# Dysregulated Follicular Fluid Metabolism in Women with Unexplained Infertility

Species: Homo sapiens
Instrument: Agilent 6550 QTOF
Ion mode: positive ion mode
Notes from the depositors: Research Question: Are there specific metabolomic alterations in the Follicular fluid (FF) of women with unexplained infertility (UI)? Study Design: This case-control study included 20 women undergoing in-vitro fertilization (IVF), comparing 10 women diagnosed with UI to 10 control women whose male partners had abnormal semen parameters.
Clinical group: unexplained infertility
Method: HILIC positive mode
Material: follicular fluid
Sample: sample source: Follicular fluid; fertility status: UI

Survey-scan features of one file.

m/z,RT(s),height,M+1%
143.044,624,5.7e3,-
331.096,624,5.1e3,-
359.129,624,4.7e3,-
296.122,624,4.5e3,-
349.051,624,4.4e3,-
477.282,624,2.7e3,-
563.280,624,2.6e3,-
590.325,624,2.2e3,-
150.076,628,1.0e4,-
269.148,628,1.0e4,-
251.088,628,5.1e3,-
174.121,628,5.0e3,-
375.114,628,3.6e3,-
114.090,628,3.3e3,-
316.135,628,3.3e3,-
367.200,628,3.1e3,-
520.326,628,2.6e3,-
433.238,628,2.4e3,-
321.095,632,9.7e3,-
201.097,632,5.4e3,-
254.142,632,4.7e3,-
469.131,632,4.7e3,-
241.068,632,4.5e3,-
324.157,632,4.3e3,-
254.065,632,4.2e3,-
291.099,632,3.7e3,-
408.195,635,1.1e4,-
265.049,635,6.8e3,-
230.044,635,6.3e3,-
357.076,635,3.0e3,-
253.161,635,2.7e3,-
302.062,640,1.0e4,-
136.038,640,6.7e3,-
267.039,640,4.9e3,-
196.059,640,4.9e3,-
108.043,640,3.1e3,-
349.156,640,2.9e3,-
225.079,640,2.9e3,-
150.054,640,2.8e3,-
552.347,640,2.7e3,-
229.097,640,2.6e3,-
357.165,640,2.5e3,-
107.049,640,2.4e3,-
476.299,640,2.3e3,-
395.128,643,1.9e4,-
259.091,643,1.8e4,24
251.063,643,1.2e4,-
311.161,643,1.1e4,-
127.049,643,1.1e4,-
463.139,643,9.7e3,-
181.052,643,5.7e3,-
270.132,643,5.2e3,-
142.048,643,4.2e3,-
260.109,643,3.6e3,-
165.064,643,3.6e3,-
245.062,643,3.4e3,-
157.060,643,2.7e3,-
295.078,643,2.7e3,-
236.089,647,9.0e3,-
319.083,647,7.6e3,-
202.107,647,5.6e3,-
291.132,651,7.0e3,-
120.994,651,5.4e3,-
193.053,651,4.7e3,-
307.128,651,3.9e3,-
415.100,651,3.7e3,-
538.332,651,3.3e3,-
345.077,651,3.1e3,-
213.063,651,2.8e3,-
288.108,651,2.5e3,-
167.036,655,1.7e4,-
145.048,655,7.6e3,-
315.102,655,4.7e3,-
277.102,655,4.6e3,-
103.038,655,4.3e3,-
163.072,655,4.1e3,-
331.086,655,3.5e3,-
166.049,658,1.7e4,-
453.133,658,4.7e3,-
185.079,658,4.6e3,-
347.093,658,4.2e3,-
207.067,658,3.1e3,-
269.110,658,3.0e3,-
491.294,658,2.7e3,-
131.050,658,2.7e3,-
225.132,658,2.3e3,-
540.292,658,2.1e3,-
334.113,662,1.6e4,-
355.110,662,1.0e4,-
226.069,662,9.5e3,-
186.075,662,8.5e3,-
328.159,662,8.4e3,-
149.079,662,7.8e3,-
302.085,662,4.9e3,-
339.187,662,3.5e3,-
234.132,662,3.4e3,-
238.124,662,2.9e3,-
259.056,662,2.8e3,-
668.404,662,2.6e3,-
463.235,662,2.2e3,-
